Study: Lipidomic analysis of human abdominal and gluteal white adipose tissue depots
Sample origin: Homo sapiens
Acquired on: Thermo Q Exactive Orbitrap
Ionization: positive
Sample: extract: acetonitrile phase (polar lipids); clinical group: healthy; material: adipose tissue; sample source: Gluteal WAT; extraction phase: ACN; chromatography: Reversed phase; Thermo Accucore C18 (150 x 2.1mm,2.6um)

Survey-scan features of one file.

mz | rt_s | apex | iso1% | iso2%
461.8305 | 489 | 5.4e4 | - | -
302.2331 | 489 | 5.2e4 | - | -
287.1493 | 489 | 4.9e4 | - | -
751.4162 | 489 | 4.8e4 | - | -
686.1833 | 492 | 1.2e5 | - | -
328.2570 | 492 | 7.9e4 | - | -
516.3916 | 492 | 6.5e4 | - | -
269.1752 | 492 | 5.0e4 | - | -
368.2203 | 492 | 4.7e4 | - | -
260.1579 | 492 | 4.0e4 | - | -
762.5453 | 495 | 1.7e5 | 53 | -
834.5304 | 495 | 6.7e4 | - | -
562.5681 | 495 | 5.7e4 | - | -
285.2986 | 495 | 5.1e4 | - | -
647.3852 | 495 | 4.6e4 | - | -
734.4982 | 497 | 2.0e5 | - | -
651.8679 | 497 | 7.9e4 | - | -
704.0113 | 497 | 6.5e4 | - | -
301.2937 | 497 | 5.1e4 | - | -
467.3177 | 500 | 3.4e5 | 28 | -
462.3625 | 500 | 2.7e5 | - | -
629.2154 | 500 | 2.5e5 | 37 | -
784.5141 | 500 | 2.3e5 | - | -
490.3937 | 500 | 1.2e5 | - | -
879.5784 | 500 | 1.1e5 | - | -
445.3363 | 500 | 1.0e5 | - | -
654.2486 | 500 | 8.5e4 | - | -
355.0706 | 500 | 7.3e4 | - | -
280.2358 | 500 | 5.0e4 | - | -
678.5081 | 503 | 3.1e5 | 43 | -
852.5592 | 503 | 8.7e4 | - | -
811.5324 | 503 | 6.6e4 | - | -
697.5269 | 505 | 5.0e5 | 40 | -
497.3616 | 505 | 9.9e4 | - | -
558.8583 | 505 | 5.7e4 | - | -
271.1903 | 505 | 4.5e4 | - | -
475.3798 | 508 | 7.2e4 | - | -
370.2956 | 508 | 5.5e4 | - | -
776.5794 | 508 | 5.3e4 | - | -
660.4909 | 508 | 5.3e4 | - | -
316.2124 | 508 | 4.8e4 | - | -
576.4668 | 511 | 3.7e5 | 41 | -
569.3647 | 511 | 2.5e5 | 33 | -
546.4895 | 511 | 2.1e5 | 42 | -
726.5079 | 511 | 1.8e5 | - | -
802.5372 | 511 | 9.8e4 | - | -
808.5168 | 511 | 9.4e4 | - | -
365.2781 | 511 | 5.9e4 | - | -
431.9183 | 511 | 4.5e4 | - | -
569.3859 | 513 | 3.5e5 | 32 | -
978.8350 | 513 | 2.5e5 | - | -
971.7324 | 513 | 2.2e5 | 70 | -
564.4304 | 513 | 2.2e5 | 34 | -
782.4966 | 513 | 2.1e5 | - | -
999.7672 | 513 | 1.3e5 | - | -
791.5296 | 513 | 1.2e5 | - | -
585.3600 | 513 | 9.3e4 | - | -
592.4617 | 513 | 8.6e4 | - | -
351.5786 | 513 | 7.1e4 | - | -
363.3111 | 513 | 6.2e4 | - | -
866.7808 | 513 | 5.1e4 | - | -
520.3337 | 513 | 4.8e4 | - | -
294.2411 | 513 | 4.8e4 | - | -
742.5389 | 516 | 7.0e4 | - | -
337.2357 | 516 | 6.4e4 | - | -
557.4143 | 516 | 6.2e4 | - | -
256.9626 | 516 | 5.8e4 | - | -
847.6044 | 519 | 1.9e5 | - | -
874.5585 | 519 | 7.3e4 | - | -
349.0608 | 519 | 6.2e4 | - | -
514.3770 | 519 | 4.8e4 | - | -
752.5214 | 521 | 2.4e5 | 44 | -
788.5626 | 521 | 1.5e5 | 48 | -
764.5615 | 521 | 8.5e4 | - | -
453.3989 | 521 | 4.6e4 | - | -
494.5671 | 524 | 2.0e5 | 36 | -
339.2898 | 524 | 1.9e5 | - | -
624.8487 | 524 | 1.2e5 | - | -
628.4981 | 524 | 6.3e4 | - | -
756.6269 | 524 | 6.1e4 | - | -
640.8358 | 524 | 5.8e4 | - | -
756.4839 | 524 | 5.6e4 | - | -
375.8448 | 524 | 5.4e4 | - | -
262.8884 | 524 | 5.0e4 | - | -
778.5374 | 527 | 4.2e5 | 49 | -
828.5531 | 527 | 1.2e5 | - | -
793.5835 | 527 | 8.5e4 | - | -
427.5998 | 527 | 6.1e4 | - | -
797.5327 | 527 | 5.3e4 | - | -
356.3893 | 527 | 5.1e4 | - | -
755.5592 | 529 | 2.4e5 | - | -
810.5292 | 529 | 1.7e5 | - | -
698.5006 | 529 | 1.2e5 | - | -
351.2439 | 529 | 8.5e4 | - | -
727.5787 | 529 | 7.5e4 | - | -
417.3467 | 529 | 6.3e4 | - | -
412.8540 | 529 | 6.1e4 | - | -
411.1729 | 529 | 5.6e4 | - | -
358.1512 | 529 | 4.8e4 | - | -
269.1753 | 529 | 4.5e4 | - | -
